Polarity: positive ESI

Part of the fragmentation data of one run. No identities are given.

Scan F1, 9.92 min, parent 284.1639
MAJOR (above 30% of base peak) | 284.1646; 266.1536; 111.0802
MODERATE (10-30%) | 186.1271; 228.1382; 235.1332; 252.1384
MINOR (below 10%) | 95.0855; 249.1837; 109.1008; 237.1150; 93.0701; 81.0699; 242.1537; 123.0803; 107.0856; 111.0440; 163.1123

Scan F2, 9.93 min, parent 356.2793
MAJOR (above 30% of base peak) | 195.1375; 158.1175; 255.1587; 176.1284; 140.1070
MODERATE (10-30%) | 356.2821; 109.1011; 328.2278; 315.1925; 133.1016; 95.0852; 81.0697; 338.2665; 119.0854
MINOR (below 10%) | 85.0648; 321.2415; 141.1272; 159.1165

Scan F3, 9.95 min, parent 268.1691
MAJOR (above 30% of base peak) | 268.1691; 212.1432
MODERATE (10-30%) | 150.0629
MINOR (below 10%) | 149.0596; 170.0963; 227.1422; 105.0333; 106.0366; 250.1585; 191.1061; 143.0850

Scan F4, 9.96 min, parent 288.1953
MAJOR (above 30% of base peak) | 167.1429; 200.1430
MODERATE (10-30%) | 242.1899; 125.0959; 218.1536; 288.1968; 260.2003; 146.0963
MINOR (below 10%) | 149.1323; 214.1587; 232.1695; 95.0853; 109.1010; 172.1120; 107.0854; 122.0598; 106.0649; 185.1537

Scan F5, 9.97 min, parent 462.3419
MAJOR (above 30% of base peak) | 104.1068; 462.3420
MODERATE (10-30%) | 132.1017
MINOR (below 10%) | 86.0963

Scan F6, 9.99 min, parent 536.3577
MAJOR (above 30% of base peak) | 104.1069; 536.3580
MODERATE (10-30%) | 132.1017
MINOR (below 10%) | 109.0647; 456.3077; 107.0857; 81.0699; 86.0964; 121.1008

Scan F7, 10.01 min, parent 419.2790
MAJOR (above 30% of base peak) | 419.2800; 209.1169
MODERATE (10-30%) | 181.1221
MINOR (below 10%) | 321.1698; 107.0854; 93.0696; 135.0804; 125.0960; 95.0856; 109.1012; 97.1013; 81.0699; 137.0963; 121.1012; 133.1013; 105.0700; 149.0964; 119.0859

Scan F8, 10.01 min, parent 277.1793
MAJOR (above 30% of base peak) | 165.0545; 147.0440; 221.1171
MODERATE (10-30%) | 203.1066; 277.1797; 259.1688; 95.0854; 119.0857; 133.1009
MINOR (below 10%) | 121.1009; 109.1012; 107.0853; 147.1168; 175.1119; 217.1591; 81.0700; 157.1012; 185.1326

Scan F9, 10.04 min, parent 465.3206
MAJOR (above 30% of base peak) | 285.2422; 95.0855; 125.0594; 211.2057; 109.1012; 81.0698; 133.1014; 107.0853; 93.0697
MODERATE (10-30%) | 143.0701; 105.0697; 147.1168; 119.0854; 123.1165; 83.0491; 135.1165; 121.1011; 145.1012

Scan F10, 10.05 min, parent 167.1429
MAJOR (above 30% of base peak) | 167.1430
MODERATE (10-30%) | 125.0960; 107.0854; 109.1011
MINOR (below 10%) | 84.9597; 149.1325; 111.0804; 81.0700; 93.0698; 121.1011; 139.1115; 97.0647; 123.1167; 95.0855; 83.0492; 85.0648; 79.0543; 83.0856

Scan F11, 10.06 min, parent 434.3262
MAJOR (above 30% of base peak) | 112.1120; 434.3262
MODERATE (10-30%) | 416.3159
MINOR (below 10%) | 398.3066; 93.0700

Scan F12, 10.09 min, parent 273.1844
MAJOR (above 30% of base peak) | 273.1844; 85.0285
MODERATE (10-30%) | 189.1638; 187.1476; 171.1166; 215.1430; 255.1745; 157.1011; 121.1012; 151.0752; 133.1006; 213.1635; 159.1165; 107.0855; 213.1275; 147.1174; 145.1012; 197.1322

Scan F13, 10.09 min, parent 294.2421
MAJOR (above 30% of base peak) | 170.1173; 277.2155; 107.0854; 151.1118; 93.0698
MODERATE (10-30%) | 81.0700; 125.0959; 95.0491; 135.0804; 161.1326; 79.0544; 153.0909; 121.1009; 147.1169; 95.0854; 133.1012; 259.2053; 105.0697

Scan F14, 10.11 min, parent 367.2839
MAJOR (above 30% of base peak) | 331.2631; 173.1324; 109.1011; 313.2513; 301.2517; 159.1169; 185.1325; 161.1323; 119.0855; 95.0854; 131.0854; 107.0853; 145.1012; 187.1478; 105.0699; 349.2751; 93.0698; 133.1009

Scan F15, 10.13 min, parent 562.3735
MAJOR (above 30% of base peak) | 104.1069; 562.3736
MODERATE (10-30%) | 132.1018
MINOR (below 10%) | 178.1072; 86.0964

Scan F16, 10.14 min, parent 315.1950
MAJOR (above 30% of base peak) | 315.1944; 297.1842; 187.1116
MODERATE (10-30%) | 269.1898; 109.1012; 229.1952; 145.1012; 133.1013; 107.0855; 157.1012; 81.0701; 213.1287; 119.0858; 105.0698; 159.1171; 135.0805; 199.1113; 95.0854

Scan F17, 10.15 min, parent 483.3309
MAJOR (above 30% of base peak) | 125.0596; 465.3210; 143.0702; 135.1166; 83.0492; 447.3078; 95.0854; 121.1011; 81.0700
MODERATE (10-30%) | 107.0855; 133.1010; 429.2997; 145.1011; 109.1011; 93.0698; 147.1166; 173.1323; 159.1169

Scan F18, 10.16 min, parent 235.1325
MAJOR (above 30% of base peak) | 217.1225; 235.1319; 119.0853; 133.1010; 189.1639; 175.1480; 121.1010; 105.0698; 95.0855; 147.1166
MODERATE (10-30%) | 161.0961; 175.1114; 217.1577; 179.1071; 107.0853; 133.0647; 161.1323; 109.1008

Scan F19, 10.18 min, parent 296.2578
MAJOR (above 30% of base peak) | 127.1116; 279.2313; 169.1222; 109.1011; 135.1167; 95.0855; 81.0700
MODERATE (10-30%) | 296.2574; 153.1272; 119.0854; 261.2208; 123.1167
MINOR (below 10%) | 137.0959; 107.0854; 121.1011; 93.0698; 170.1537; 83.0855

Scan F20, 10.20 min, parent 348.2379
MAJOR (above 30% of base peak) | 95.0854; 151.1481; 109.1011
MODERATE (10-30%) | 81.0700; 271.1899; 211.1690

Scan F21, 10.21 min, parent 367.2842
MAJOR (above 30% of base peak) | 85.1012
MODERATE (10-30%) | 301.2518; 119.0855; 175.1479; 331.2626; 107.0855; 187.1480; 313.2524; 133.1012; 173.1323; 145.1012; 109.1012; 95.0855; 159.1167; 157.1008; 121.1012; 105.0700
MINOR (below 10%) | 185.1322

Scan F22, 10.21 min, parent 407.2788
MAJOR (above 30% of base peak) | 109.1011; 83.0492; 193.1585; 95.0490
MODERATE (10-30%) | 81.0700; 121.1011; 159.1167; 151.1116; 135.1167; 123.1167; 93.0698; 155.0702; 109.0647; 95.0854; 107.0854; 145.1009; 389.2689; 321.2053

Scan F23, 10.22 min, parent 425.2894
MAJOR (above 30% of base peak) | 109.1011; 389.2685; 321.2055; 155.0703; 83.0492; 193.1584; 95.0491
MODERATE (10-30%) | 121.1010; 159.1166; 123.1167; 93.0698; 109.0646; 81.0699; 95.0853; 135.1167; 407.2822; 151.1115; 145.1009

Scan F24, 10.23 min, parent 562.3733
MAJOR (above 30% of base peak) | 104.1069; 562.3740
MODERATE (10-30%) | 132.1018
MINOR (below 10%) | 86.0965

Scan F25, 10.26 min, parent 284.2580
MAJOR (above 30% of base peak) | 266.1535
MODERATE (10-30%) | 228.1381; 236.1067
MINOR (below 10%) | 237.1146; 222.0911; 238.1587; 251.1301; 139.0752; 227.1302; 186.1275; 209.1196; 208.1119; 105.0697; 194.0960; 210.1272

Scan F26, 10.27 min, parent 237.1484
MAJOR (above 30% of base peak) | 219.1380; 237.1484
MODERATE (10-30%) | 121.1013; 107.0855; 95.0857; 135.1167; 191.1792; 159.1168; 135.0806; 181.1224; 109.1011; 177.1273; 81.0698; 93.0698; 172.9773
MINOR (below 10%) | 145.1011; 219.1745; 131.0850

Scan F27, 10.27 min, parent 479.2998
MAJOR (above 30% of base peak) | 109.1011; 193.1585; 83.0492; 145.1011
MODERATE (10-30%) | 151.1116; 93.0699; 123.1168; 81.0700; 205.1222; 159.1167; 107.0854; 109.0648; 121.1011; 479.3023; 187.1116; 393.2272; 133.0647; 105.0698

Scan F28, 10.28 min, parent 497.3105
MAJOR (above 30% of base peak) | 109.1011; 461.2895; 393.2271; 193.1585; 83.0492; 145.1011; 303.1946
MODERATE (10-30%) | 205.1224; 151.1115; 159.1167; 93.0698; 285.1845; 229.1222; 123.1166; 107.0854; 247.1323; 81.0700; 201.1270

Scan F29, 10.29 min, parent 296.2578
MAJOR (above 30% of base peak) | 279.2313; 153.1273; 95.0854; 135.1166; 81.0699; 121.1011
MODERATE (10-30%) | 261.2208; 107.0854; 109.1011; 296.2585; 93.0698; 83.0855; 233.2261; 243.2105; 123.1167; 149.1324; 141.1272; 79.0543

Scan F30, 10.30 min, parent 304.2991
MAJOR (above 30% of base peak) | 304.2992; 91.0542
MODERATE (10-30%) | 212.2372
MINOR (below 10%) | 80.0496; 113.0597

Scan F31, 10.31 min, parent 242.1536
MAJOR (above 30% of base peak) | 242.1538
MODERATE (10-30%) | 214.1589; 172.1119
MINOR (below 10%) | 186.1276; 144.0809; 201.2040

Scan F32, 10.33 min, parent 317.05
MAJOR (above 30% of base peak) | 317.0532
MODERATE (10-30%) | 299.1997; 106.0863; 107.0846
MINOR (below 10%) | 135.0801; 133.1010; 109.1011; 88.0755; 119.0853; 220.1246; 95.0853; 159.1168; 145.1013; 81.0699; 153.0914; 109.0649; 271.2052; 105.0697

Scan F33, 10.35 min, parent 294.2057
MAJOR (above 30% of base peak) | 221.1172; 203.1064; 161.0960
MODERATE (10-30%) | 165.0546
MINOR (below 10%) | 175.1116; 179.1065; 277.1794

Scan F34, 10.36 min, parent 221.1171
MAJOR (above 30% of base peak) | 161.0959; 221.1166; 165.0545; 179.1065
MODERATE (10-30%) | 203.1061; 175.1116; 137.0595
MINOR (below 10%) | 133.1009; 147.1168; 105.0697; 119.0852; 161.1323; 151.0750; 193.1223; 107.0854; 203.1426; 147.0800; 95.0851

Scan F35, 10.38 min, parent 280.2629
MAJOR (above 30% of base peak) | 95.0854; 81.0700; 263.2365; 109.1011; 245.2257; 280.2625; 83.0856; 97.1013; 147.1165; 121.1010; 123.1167; 119.0856
MODERATE (10-30%) | 93.0699; 133.1012; 107.0856; 161.1324; 135.1166; 149.1322

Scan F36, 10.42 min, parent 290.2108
MAJOR (above 30% of base peak) | 290.2108; 272.2003
MODERATE (10-30%) | 202.1587; 164.1068; 146.0962; 106.0650; 214.1587
MINOR (below 10%) | 172.1118; 254.1898; 104.0493; 186.1274; 160.1117; 206.1174; 132.0806; 144.0805; 148.1118; 188.1068; 188.1429

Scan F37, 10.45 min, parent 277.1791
MAJOR (above 30% of base peak) | 235.1691; 277.1800
MODERATE (10-30%) | 179.1066
MINOR (below 10%) | 161.0963; 203.1069; 95.0855; 109.1013; 221.1177; 107.0853; 236.1670; 133.1014; 93.0698; 145.1011; 105.0698; 219.1379; 217.1590; 81.0699; 147.1169

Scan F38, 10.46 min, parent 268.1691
MAJOR (above 30% of base peak) | 268.1696; 240.1745
MODERATE (10-30%) | 198.1275; 212.1433
MINOR (below 10%) | 170.0963; 182.0961; 211.1352; 250.1590; 196.1118; 197.1194; 210.1275; 184.1119

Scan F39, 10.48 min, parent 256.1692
MAJOR (above 30% of base peak) | 214.1589; 256.1694
MODERATE (10-30%) | 172.1120
MINOR (below 10%) | 186.1276; 212.1433; 254.1900

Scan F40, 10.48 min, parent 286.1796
MAJOR (above 30% of base peak) | 216.1382; 286.1826; 230.1536
MODERATE (10-30%) | 148.1118; 134.0965; 109.1011; 165.1273; 123.1168; 150.0912; 167.1434
MINOR (below 10%) | 139.0990; 95.0854; 215.1304; 137.1324; 269.2469; 81.0700; 193.1221; 271.1321

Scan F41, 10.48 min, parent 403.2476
MAJOR (above 30% of base peak) | 133.1010; 95.0854; 403.2435; 161.1322; 105.0698; 119.0854; 169.0858
MODERATE (10-30%) | 137.0960; 107.0854; 151.0753; 149.0960; 93.0701; 131.0855; 109.1011; 321.2607; 123.0805; 385.2361; 145.1012

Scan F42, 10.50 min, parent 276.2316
MAJOR (above 30% of base peak) | 258.2212; 276.2314
MODERATE (10-30%) | 235.1690; 109.1011
MINOR (below 10%) | 95.0853; 123.1167; 165.1639; 81.0700; 216.1741; 105.0695; 160.1116; 94.0649

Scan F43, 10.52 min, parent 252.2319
MAJOR (above 30% of base peak) | 85.0648; 127.1116; 252.2319
MODERATE (10-30%) | 126.1275; 109.1011
MINOR (below 10%) | 83.0857

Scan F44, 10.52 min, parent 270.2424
MAJOR (above 30% of base peak) | 127.1116; 85.0648; 252.2317; 126.1277
MODERATE (10-30%) | 109.1012; 144.1381; 270.2459; 196.2059; 242.1810; 83.0855; 168.1745; 110.1046
MINOR (below 10%) | 124.1203; 95.0854; 106.0649; 192.1827; 123.1168; 81.0699

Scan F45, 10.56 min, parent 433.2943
MAJOR (above 30% of base peak) | 143.0701; 83.0492
MODERATE (10-30%) | 125.0596; 95.0854; 81.0699; 107.0854; 97.0647; 121.1011; 119.0854; 93.0699; 133.1006; 135.1168; 109.1012; 159.1167; 175.1484
MINOR (below 10%) | 145.1013; 109.0646; 85.0647

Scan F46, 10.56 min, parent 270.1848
MAJOR (above 30% of base peak) | 242.1898; 270.1844
MODERATE (10-30%) | 214.1586; 200.1429
MINOR (below 10%) | 172.1118; 184.1117

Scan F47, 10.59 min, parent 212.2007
MAJOR (above 30% of base peak) | 212.2007; 126.1276
MODERATE (10-30%) | 86.0964; 84.0808
MINOR (below 10%) | 194.1902; 109.1011; 184.2059; 156.1380; 81.0699; 98.0964; 192.1746; 83.0854

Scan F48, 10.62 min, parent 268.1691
MAJOR (above 30% of base peak) | 212.1431
MODERATE (10-30%) | 268.1692; 210.1275
MINOR (below 10%) | 184.1118

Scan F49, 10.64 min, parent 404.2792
MAJOR (above 30% of base peak) | 404.2804; 386.2699; 151.1118
MODERATE (10-30%) | 95.0490; 262.1802; 368.2591; 81.0700; 185.1328
MINOR (below 10%) | 133.1014; 107.0854; 119.0858; 113.0597; 95.0856; 121.1013; 93.0698; 123.1169; 161.1326; 109.1012

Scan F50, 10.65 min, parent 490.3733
MAJOR (above 30% of base peak) | 104.1069; 490.3734
MODERATE (10-30%) | 132.1018
MINOR (below 10%) | 86.0964

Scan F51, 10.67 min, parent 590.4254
MAJOR (above 30% of base peak) | 89.0597; 133.0858; 291.2312; 121.0647
MODERATE (10-30%) | 335.2580; 177.1125; 85.1012; 109.1011; 165.0909; 573.3992; 247.2053; 367.2858; 317.2466; 107.0856; 123.1165; 147.0802; 87.0440; 127.1117

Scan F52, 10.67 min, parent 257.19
MAJOR (above 30% of base peak) | 173.1324; 135.1167; 257.1888; 131.0854; 133.1010; 145.1010
MODERATE (10-30%) | 215.1794; 161.1324; 123.0803; 201.1273; 95.0855; 105.0699; 187.1117; 171.1166; 159.1167; 107.0855; 187.1476; 125.0960

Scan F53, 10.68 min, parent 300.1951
MAJOR (above 30% of base peak) | 244.1692; 300.1951
MODERATE (10-30%) | 256.1327; 214.1224; 243.1614; 285.1716
MINOR (below 10%) | 228.1381; 242.1537

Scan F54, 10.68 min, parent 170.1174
MAJOR (above 30% of base peak) | 135.0803; 93.0698; 107.0854; 79.0543; 125.0960; 153.0909
MODERATE (10-30%) | 111.0803; 117.0697; 170.1173; 109.0647; 152.1069; 91.0541; 81.0699; 97.1010
MINOR (below 10%) | 110.0963; 109.1011; 83.0855; 84.0808

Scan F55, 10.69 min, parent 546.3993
MAJOR (above 30% of base peak) | 89.0596; 133.0859; 291.2310; 121.0646
MODERATE (10-30%) | 85.1012; 247.2046; 177.1120; 165.0906; 529.3687; 403.2299; 163.1117; 209.1170; 147.0804; 149.0960
MINOR (below 10%) | 109.1013; 87.0440; 121.1010; 93.0697

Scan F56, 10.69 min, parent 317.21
MAJOR (above 30% of base peak) | 317.2091
MODERATE (10-30%) | 299.2007; 173.1322; 95.0856; 109.1012; 107.0854; 119.0855; 145.1010; 81.0699; 285.1841; 93.0697
MINOR (below 10%) | 161.0961; 105.0698; 159.1169; 109.0650; 147.1166; 133.1012; 121.1007

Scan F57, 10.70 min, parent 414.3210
MAJOR (above 30% of base peak) | 271.1536; 121.0647; 89.0597; 165.0909
MODERATE (10-30%) | 133.0858; 85.1012; 209.1170
MINOR (below 10%) | 93.0698; 177.1118; 397.2957; 147.0802; 291.2314; 247.2055; 183.1021

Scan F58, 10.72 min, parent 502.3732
MAJOR (above 30% of base peak) | 89.0597; 133.0858; 121.0648; 165.0907; 359.2072; 291.2321
MODERATE (10-30%) | 149.0959; 404.2758; 85.1011; 93.0698; 177.1122; 209.1167; 109.1011; 133.1012; 485.3439; 81.0700; 147.0805; 107.0856

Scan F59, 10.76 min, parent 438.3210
MAJOR (above 30% of base peak) | 420.3104; 438.3219; 402.3004; 318.2787; 343.2627; 283.2416; 95.0854; 161.1324; 121.1011
MODERATE (10-30%) | 378.3000; 361.2735; 153.1273; 135.1166; 81.0699; 107.0854; 109.1011; 149.0961; 133.1010

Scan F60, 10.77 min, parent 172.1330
MAJOR (above 30% of base peak) | 109.1011
MODERATE (10-30%) | 155.1066
MINOR (below 10%) | 130.0608; 119.0854; 95.0854; 89.0709; 137.0958; 83.0856; 81.0700; 111.0804; 91.0541; 85.0647

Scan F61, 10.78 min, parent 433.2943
MAJOR (above 30% of base peak) | 143.0701
MODERATE (10-30%) | 83.0492; 125.0595; 97.0647; 135.1166; 95.0854; 433.2929
MINOR (below 10%) | 81.0698; 107.0853; 119.0853; 133.1010; 175.1478; 109.1012; 93.0698; 121.1013; 147.1167; 105.0699; 159.1161

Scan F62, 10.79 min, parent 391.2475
MAJOR (above 30% of base peak) | 391.2478; 149.0235
MODERATE (10-30%) | 227.1430; 109.1011; 327.1933; 107.0854; 81.0699; 95.0854; 121.1011; 133.1012
MINOR (below 10%) | 119.0854; 145.1008; 75.0443; 105.0694; 95.0490; 123.0804; 131.0859; 301.1790

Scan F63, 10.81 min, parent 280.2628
MAJOR (above 30% of base peak) | 95.0854; 81.0699; 109.1011; 245.2259; 263.2364; 208.1117; 280.2613; 83.0856; 97.1011; 133.1011; 121.1010; 123.1167
MODERATE (10-30%) | 119.0854; 107.0854; 147.1167; 161.1324; 93.0698; 135.1166

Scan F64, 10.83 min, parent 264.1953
MAJOR (above 30% of base peak) | 264.1955; 152.0705; 223.2056
MODERATE (10-30%) | 137.0469
MINOR (below 10%) | 219.1751; 232.1446

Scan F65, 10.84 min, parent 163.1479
MAJOR (above 30% of base peak) | 121.1010; 107.0854; 163.1479; 93.0698
MODERATE (10-30%) | 79.0543; 135.1166
MINOR (below 10%) | 91.0541; 105.0698; 95.0854; 81.0699

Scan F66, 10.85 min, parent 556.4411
MAJOR (above 30% of base peak) | 89.0597; 133.0858
MODERATE (10-30%) | 177.1122; 85.1012; 539.4123
MINOR (below 10%) | 257.2466; 301.2734; 131.0701; 117.0909; 111.1166; 97.1010; 371.2268; 221.1381; 87.0440

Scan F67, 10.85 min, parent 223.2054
MAJOR (above 30% of base peak) | 223.2055
MODERATE (10-30%) | 125.0960
MINOR (below 10%) | 153.1271; 97.0648; 107.0854; 83.0854; 111.0801; 81.0698; 95.0853; 109.1010; 93.0697; 83.0490; 121.1010; 135.1165; 89.0595; 105.0694; 85.1012; 79.0542

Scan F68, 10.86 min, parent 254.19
MAJOR (above 30% of base peak) | 254.1901; 161.1324
MODERATE (10-30%) | 133.1010; 119.0855; 105.0698
MINOR (below 10%) | 87.0440; 81.0698

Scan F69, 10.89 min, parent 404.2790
MAJOR (above 30% of base peak) | 404.2790; 386.2688
MODERATE (10-30%) | 151.1116; 95.0490
MINOR (below 10%) | 262.1805; 81.0698; 368.2583; 95.0854; 133.1009; 292.2268; 93.0696; 161.1321; 123.1167; 185.1314; 109.1013; 207.2107; 127.0752; 107.0855

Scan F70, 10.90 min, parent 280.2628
MAJOR (above 30% of base peak) | 150.0913; 122.0600; 263.2366; 95.0855
MODERATE (10-30%) | 245.2261; 280.2628; 81.0700; 109.1012; 83.0856; 97.1012; 123.1167; 124.0757; 168.1019; 133.1011
MINOR (below 10%) | 147.1167; 121.1012; 135.1165; 152.1068

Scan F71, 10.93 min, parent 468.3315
MAJOR (above 30% of base peak) | 143.0702; 433.2944
MODERATE (10-30%) | 83.0492; 125.0596; 135.1168; 291.2314
MINOR (below 10%) | 273.2205; 175.1478; 97.0646; 121.1010; 81.0699; 95.0855; 415.2834; 107.0852; 89.0596; 109.1011; 133.1008; 93.0698

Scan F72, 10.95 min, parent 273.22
MAJOR (above 30% of base peak) | 219.1777; 273.2230; 85.1012
MODERATE (10-30%) | 194.1091; 217.1609; 149.0597; 201.1667; 179.0859; 165.0699; 193.1012
MINOR (below 10%) | 83.0856; 255.1721; 95.0853; 175.1482; 191.1430; 133.1013; 135.1163

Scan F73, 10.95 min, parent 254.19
MAJOR (above 30% of base peak) | 254.1901; 161.1324
MODERATE (10-30%) | 119.0855; 133.1014
MINOR (below 10%) | 106.0651; 87.0441; 123.1165; 105.0698; 81.0699; 120.0808; 212.1430; 177.1508; 118.0649; 198.1278; 225.1513; 162.1277; 158.0957; 146.0958

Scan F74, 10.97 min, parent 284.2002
MAJOR (above 30% of base peak) | 161.1324
MODERATE (10-30%) | 133.1010; 163.1479
MINOR (below 10%) | 107.0854; 135.1167; 121.1011; 105.0697; 122.0599
